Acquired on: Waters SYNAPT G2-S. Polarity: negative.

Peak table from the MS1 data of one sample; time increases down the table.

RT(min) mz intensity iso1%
13.20 476.837 3.5e2 -
13.20 135.895 3.1e2 -
13.20 408.851 2.9e2 -
13.20 185.007 2.7e2 -
13.20 574.777 1.9e2 -
13.26 841.781 1.1e3 -
13.26 280.907 9.3e2 -
13.26 806.740 7.9e2 -
13.26 668.763 6.6e2 -
13.26 474.840 5.9e2 -
13.26 502.842 5.6e2 -
13.26 820.714 4.9e2 -
13.26 849.761 4.7e2 -
13.26 794.710 4.7e2 -
13.26 586.801 4.6e2 -
13.26 738.744 4.5e2 -
13.26 324.889 3.6e2 -
13.26 197.962 3.6e2 -
13.26 460.863 3.6e2 -
13.26 569.844 2.9e2 -
13.26 433.869 2.0e2 -
13.31 626.789 8.5e2 -
13.31 806.786 7.5e2 -
13.31 621.846 7.3e2 -
13.31 710.749 6.2e2 -
13.31 628.786 5.4e2 -
13.31 726.728 3.7e2 -
13.31 844.748 3.5e2 -
13.31 392.875 3.0e2 -
13.40 337.205 2.5e2 -
13.45 132.868 7.8e2 -
13.45 114.989 3.6e2 -
13.53 288.620 1.1e3 -
13.53 164.927 1.0e3 -
13.53 353.199 6.2e2 -
13.53 245.067 5.7e2 -
13.53 203.937 2.8e2 -
13.53 430.802 2.4e2 -
13.59 168.989 9.3e2 -
13.59 238.077 9.1e2 -
